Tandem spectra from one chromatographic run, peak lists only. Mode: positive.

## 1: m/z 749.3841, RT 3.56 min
'737.4025','100.0' '738.4050','40.9' '739.4106','12.3' '247.1757','8.6' '334.2098','7.1' '465.2309','4.8'
'740.4100','3.6' '89.1072','2.3'

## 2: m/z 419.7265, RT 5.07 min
'230.1137','100.0' '70.0650','56.8' '155.0821','24.3' '217.1334','15.1' '183.1498','14.7' '231.1168','12.3'
'365.2197','11.5' '245.1280','7.7' '213.0870','6.8' '337.2231','6.5' '133.0606','5.7' '120.0805','4.9'
'86.0963','4.8' '127.0865','4.4'

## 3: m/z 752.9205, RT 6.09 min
'215.1385','100.0' '653.3609','54.3' '752.9210','50.5' '340.1609','27.3' '226.1176','17.9' '654.3630','17.5'
'453.2446','16.4' '70.0651','13.5' '316.1863','11.8' '216.1412','10.7' '425.2493','7.4' '173.1277','6.6'
'638.3499','6.3' '230.1131','5.2' '545.2932','5.0' '357.1863','4.6' '341.1647','4.5' '454.2506','4.4'

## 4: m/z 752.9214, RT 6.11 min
'215.1390','100.0' '653.3604','56.6' '752.9216','49.8' '340.1623','24.8' '226.1188','17.5' '654.3629','15.1'
'453.2449','13.7' '70.0651','11.9' '316.1867','10.2' '216.1420','9.3' '230.1137','6.0' '638.3502','5.7'
'173.1272','5.4' '425.2504','5.3' '454.2453','5.0' '308.1972','4.5' '537.3031','4.4' '409.2414','4.2'

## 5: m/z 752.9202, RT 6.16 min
'215.1386','100.0' '653.3600','46.4' '752.9206','39.6' '340.1616','21.5' '654.3637','16.2' '226.1186','15.4'
'70.0650','13.4' '453.2459','12.9' '316.1857','10.9' '216.1419','10.4' '638.3488','5.3' '545.2909','5.1'
'173.1280','4.5' '341.1664','4.5' '425.2481','4.5' '360.1914','4.4' '101.0708','3.9' '230.1129','3.8'

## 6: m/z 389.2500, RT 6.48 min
'389.2503','100.0' '387.1712','10.2' '131.0815','8.9' '86.0595','8.1' '229.0807','7.9' '262.1030','7.2'
'244.0933','6.8' '114.0545','6.3' '155.0813','6.1' '70.0644','5.2' '227.0657','5.2'

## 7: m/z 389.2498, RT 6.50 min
'389.2509','100.0' '262.1021','11.1' '155.0811','10.0' '229.0811','9.0' '131.0810','8.7' '244.0927','8.2'
'114.0543','6.9' '227.0650','5.5' '86.0598','5.3' '72.0803','4.0' '70.0649','3.8'

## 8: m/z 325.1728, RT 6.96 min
'325.1732','100.0' '297.1780','3.6'

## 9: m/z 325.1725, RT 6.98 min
'325.1732','100.0' '297.1799','4.3'

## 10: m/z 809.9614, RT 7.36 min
'360.1919','100.0' '361.1953','22.8' '809.9631','21.2' '263.1395','20.6' '200.1393','4.4' '264.1424','4.0'
'459.2612','3.5' '70.0651','3.2' '228.1351','3.1' '362.1971','2.5' '197.1291','2.1' '72.0799','2.1'

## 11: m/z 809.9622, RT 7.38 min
'360.1918','100.0' '263.1387','24.5' '809.9620','22.5' '361.1954','22.0' '200.1391','5.1' '459.2605','3.6'
'70.0653','3.4' '228.1339','2.9' '362.1989','2.5' '195.1126','2.4' '264.1430','2.3' '72.0803','2.1'

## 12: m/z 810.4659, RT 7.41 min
'360.1920','100.0' '263.1391','23.7' '361.1955','22.1' '810.4650','21.2' '264.1436','4.4' '70.0648','3.8'
'200.1398','3.6' '459.2596','3.0' '72.0807','2.9' '362.1985','2.7' '228.1335','2.5' '308.1964','2.1'
'197.1290','2.0'

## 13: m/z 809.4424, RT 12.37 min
'809.4438','100.0' '806.4907','2.2'

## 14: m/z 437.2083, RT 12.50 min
'437.2077','100.0' '307.1378','55.9' '297.0642','28.6' '279.0527','23.4' '279.1060','20.1' '261.0430','20.0'
'195.0122','18.7' '298.1328','17.9' '222.9905','15.4' '204.0176','14.8' '235.0640','12.2' '241.0022','11.7'
'204.9799','11.4' '353.1260','9.9' '253.0749','9.6' '186.0076','9.2' '149.0232','9.2' '217.0517','9.0'

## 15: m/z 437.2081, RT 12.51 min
'437.2082','100.0' '307.1382','64.5' '297.0638','30.6' '261.0431','30.5' '279.0536','27.0' '195.0124','26.6'
'298.1315','22.3' '279.1060','19.4' '235.0642','15.8' '204.0188','15.4' '222.9912','14.2' '204.9798','13.3'
'186.0058','12.8' '241.0007','12.5' '271.0857','12.3' '251.0743','11.1' '253.0748','10.5' '217.0532','10.0'

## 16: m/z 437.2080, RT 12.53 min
'437.2080','100.0' '307.1374','79.5' '297.0643','37.6' '195.0119','30.0' '298.1326','27.6' '279.0532','27.5'
'279.1060','26.0' '261.0435','24.8' '204.9794','16.6' '204.0173','16.0' '235.0652','14.5' '222.9909','13.9'
'251.0750','13.2' '186.0069','12.7' '253.0745','12.4' '149.0230','9.9' '271.0854','9.6' '217.0529','9.6'

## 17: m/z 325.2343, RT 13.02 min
'325.2342','100.0' '81.0710','3.4'

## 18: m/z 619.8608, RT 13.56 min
'105.0698','100.0' '619.8602','34.4' '540.0052','13.7' '89.0605','10.8' '477.9906','10.3'

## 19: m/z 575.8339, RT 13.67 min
'105.0698','100.0' '575.8345','26.4' '301.1406','7.0' '106.0724','4.9'

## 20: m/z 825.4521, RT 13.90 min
'825.4542','100.0' '105.0711','2.4' '199.0936','2.1'

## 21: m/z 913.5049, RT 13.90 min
'913.5055','100.0' '105.0693','2.2'

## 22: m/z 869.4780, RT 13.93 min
'869.4805','100.0' '105.0699','1.9'

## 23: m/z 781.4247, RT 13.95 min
'781.4272','100.0' '155.0677','3.0' '200.1006','2.8' '243.1213','2.4'

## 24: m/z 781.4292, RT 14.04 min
'781.4275','100.0' '243.1200','4.0' '199.0942','3.1'

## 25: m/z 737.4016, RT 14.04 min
'737.4018','100.0' '156.0762','5.3' '171.0616','4.7' '127.0361','4.5' '111.0417','4.3'

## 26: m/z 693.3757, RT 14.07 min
'693.3752','100.0' '155.0677','12.3' '171.0631','7.5' '142.0595','6.3' '127.0370','5.6' '156.0753','5.4'

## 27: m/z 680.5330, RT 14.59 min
'353.2660','100.0' '350.2580','65.1' '515.3958','30.9' '350.7598','25.9' '515.8975','20.1' '354.2698','19.9'
'231.1432','12.6' '516.3989','7.8' '351.2614','6.9' '359.2636','3.0' '387.2416','2.5' '240.1482','2.1'

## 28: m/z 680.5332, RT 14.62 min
'353.2658','100.0' '350.2577','62.0' '515.3952','30.8' '350.7595','27.0' '354.2699','20.6' '515.8970','20.1'
'231.1431','12.0' '351.2613','6.6' '516.3986','6.1' '387.2419','2.8' '240.1486','2.0' '359.2641','2.0'

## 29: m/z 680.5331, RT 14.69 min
'353.2661','100.0' '350.2580','65.0' '515.3960','29.1' '350.7596','25.6' '354.2696','19.4' '515.8972','19.1'
'231.1429','11.2' '516.3986','6.7' '351.2608','5.7' '387.2416','2.1'

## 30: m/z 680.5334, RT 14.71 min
'353.2656','100.0' '350.2574','61.7' '515.3948','29.8' '350.7591','24.8' '354.2691','20.6' '515.8965','19.7'
'231.1427','11.8' '516.3983','5.9' '351.2607','5.6' '387.2405','2.5' '359.2626','2.5'

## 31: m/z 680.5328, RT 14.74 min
'353.2660','100.0' '350.2577','51.6' '515.3953','28.8' '350.7596','20.6' '354.2690','18.7' '515.8968','16.9'
'231.1426','10.5' '516.3984','5.7' '351.2612','4.9' '359.2636','2.3'

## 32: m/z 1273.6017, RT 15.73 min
'637.3043','100.0' '1273.5986','65.9' '638.3079','31.0' '581.2418','13.1' '639.3117','5.5' '582.2452','3.9'

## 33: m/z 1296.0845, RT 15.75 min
'659.2863','100.0' '1296.0852','43.0' '660.2901','36.1' '977.9377','27.0' '977.4360','26.2' '978.4405','15.1'
'637.3046','8.3' '1293.5984','7.5' '661.2919','6.1' '978.9387','5.6' '975.4521','5.2' '1294.1039','5.2'
'1293.0856','5.0' '659.7896','3.4' '974.9495','3.4' '638.3089','3.3'

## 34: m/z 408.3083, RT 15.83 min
'250.1775','100.0' '221.1751','78.0' '81.0182','45.5' '266.1731','31.3' '94.0260','25.9' '222.1801','16.0'
'206.1516','13.5' '178.1204','11.9' '236.1627','11.7' '251.1811','11.2' '406.2935','10.8' '150.0889','10.5'
'164.1055','8.5' '136.0740','8.0' '220.1678','7.8' '362.3029','7.2' '192.1361','6.2' '108.0422','5.4'

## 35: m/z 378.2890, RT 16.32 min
'378.2882','100.0' '131.0014','30.0' '341.3048','26.8' '267.2687','25.6' '323.2283','16.9' '85.1017','15.6'
'341.2368','15.3' '95.0854','13.4' '223.0495','13.2' '359.2482','13.0' '112.0276','11.3'

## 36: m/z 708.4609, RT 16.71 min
'708.4612','100.0' '705.9825','16.1' '706.4862','15.7' '133.0846','5.9' '89.0594','4.9'

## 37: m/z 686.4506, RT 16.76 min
'686.4490','100.0' '684.4727','16.8' '683.9712','13.8' '89.0599','9.0' '133.0866','5.5'

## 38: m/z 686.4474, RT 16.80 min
'686.4487','100.0' '683.9675','17.5' '684.4717','14.0' '89.0593','6.5' '177.1110','4.9'

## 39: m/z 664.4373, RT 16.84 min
'664.4352','100.0' '661.9565','15.0' '662.4581','11.6' '89.0591','4.3' '133.0855','3.6'

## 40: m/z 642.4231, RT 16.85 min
'642.4238','100.0' '639.9444','13.6' '640.4478','9.5' '89.0596','8.3' '133.0854','5.1'

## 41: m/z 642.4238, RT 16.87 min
'642.4212','100.0' '639.9434','14.5' '640.4457','10.9' '89.0604','7.2' '133.0862','5.0' '144.0776','3.4'
'177.1106','2.9'

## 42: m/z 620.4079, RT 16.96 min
'620.4088','100.0' '618.4324','15.6' '617.9324','13.3' '540.0079','7.6' '89.0602','6.3' '133.0860','5.2'

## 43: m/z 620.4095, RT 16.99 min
'620.4093','100.0' '618.4329','13.9' '617.9312','10.3' '540.0042','9.9' '89.0607','6.4'

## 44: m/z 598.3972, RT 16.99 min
'598.3968','100.0' '596.4203','11.4' '89.0596','7.8' '570.3314','7.1' '133.0856','6.7' '595.9168','5.2'
'297.1245','3.9'

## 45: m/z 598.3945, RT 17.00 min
'598.3971','100.0' '596.4225','9.8' '89.0598','6.4' '570.3323','6.2' '595.9208','5.9' '133.0861','3.7'

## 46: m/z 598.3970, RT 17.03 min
'598.3967','100.0' '596.4200','12.9' '570.3286','9.3' '595.9182','6.9' '89.0598','6.5' '133.0856','4.2'
'296.1195','3.9' '212.1993','3.5' '297.1259','3.4'

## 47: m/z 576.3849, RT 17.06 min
'576.3837','100.0' '574.4082','6.8' '133.0853','5.5' '89.0599','4.8' '177.1109','3.2'

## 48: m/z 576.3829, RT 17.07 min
'576.3832','100.0' '89.0604','7.5' '574.4075','7.2' '133.0860','4.4' '565.8931','3.9'

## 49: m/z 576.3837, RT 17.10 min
'576.3827','100.0' '574.4072','8.4' '89.0593','4.2' '133.0860','4.0'

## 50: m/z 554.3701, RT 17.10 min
'554.3700','100.0' '89.0597','10.9' '133.0846','5.7' '177.1117','5.4'

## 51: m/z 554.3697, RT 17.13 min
'554.3705','100.0' '552.3918','7.4' '89.0598','4.5'

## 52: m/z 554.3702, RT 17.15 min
'554.3706','100.0' '552.3945','5.8' '89.0594','4.1'

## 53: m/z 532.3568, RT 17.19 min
'532.3569','100.0' '133.0854','6.3' '89.0597','5.8'

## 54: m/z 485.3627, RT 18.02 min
'177.1274','100.0' '485.3613','13.1' '178.1311','10.4' '137.0970','4.5' '119.0855','3.4' '149.1326','2.8'

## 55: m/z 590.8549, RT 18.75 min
'244.2143','100.0' '157.1463','40.7' '245.2154','20.1' '227.2118','16.2' '86.0602','11.5' '274.2127','9.0'
'158.1500','7.8' '114.0906','7.2' '505.2274','6.0' '189.1360','5.8' '504.2250','4.8' '212.2007','4.8'
'127.1116','4.3' '128.1077','4.2' '201.1596','4.1' '506.2267','3.9' '214.1802','3.8' '100.0761','3.6'

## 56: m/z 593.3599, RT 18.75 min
'244.2143','100.0' '157.1461','36.2' '245.2167','24.2' '227.2111','14.0' '86.0597','8.2' '158.1500','8.0'
'274.2119','6.9' '246.2198','6.8' '128.1077','5.5' '100.0760','4.9' '127.1112','4.7' '247.2210','4.6'
'114.0919','4.5' '156.1392','4.3' '73.0526','4.0' '212.2005','3.9' '189.1351','3.7'

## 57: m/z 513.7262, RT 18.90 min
'167.9935','100.0' '513.7255','58.1' '212.1642','39.3' '430.2313','12.8' '184.1698','11.0' '168.9948','7.2'
'430.7348','5.7' '169.9897','5.5' '167.1417','5.0' '121.1008','4.3'

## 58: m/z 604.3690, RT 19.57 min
'244.2141','100.0' '157.1461','44.1' '272.2462','37.8' '245.2154','23.6' '227.2125','17.3' '185.1764','10.0'
'86.0601','9.4' '114.0920','9.0' '73.0530','7.9' '274.2135','7.6' '273.2486','6.5' '100.0752','6.4'
'468.2649','5.5' '128.1076','5.4'

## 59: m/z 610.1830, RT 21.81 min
'355.0705','100.0' '610.1839','89.3' '73.0468','74.4' '285.0108','49.1' '239.0956','47.9' '299.0625','45.9'
'221.0849','45.7' '266.9999','34.3' '356.0710','31.9' '149.0448','30.4' '281.0511','30.4' '147.0655','22.9'
'167.0558','12.3' '300.0657','12.2' '357.0686','12.2' '286.0097','10.2' '400.9846','9.9' '222.0879','8.6'

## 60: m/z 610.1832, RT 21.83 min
'73.0467','100.0' '355.0703','87.5' '610.1843','65.2' '221.0842','54.0' '285.0103','49.9' '149.0450','46.7'
'239.0953','42.2' '299.0622','40.9' '266.9994','38.5' '281.0518','35.2' '147.0654','31.6' '356.0710','27.2'
'167.0559','13.1' '400.9848','13.0' '286.0100','12.0' '357.0688','11.1' '300.0629','10.0' '282.0522','9.5'

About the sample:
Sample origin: Burkholderia cenocepacia
Acquired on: impact II
Sample: medium: M9 minimal medium; genotype: wild type; strain: K56-2; method: positive mode, impact II; extract: C18 SPE
Project: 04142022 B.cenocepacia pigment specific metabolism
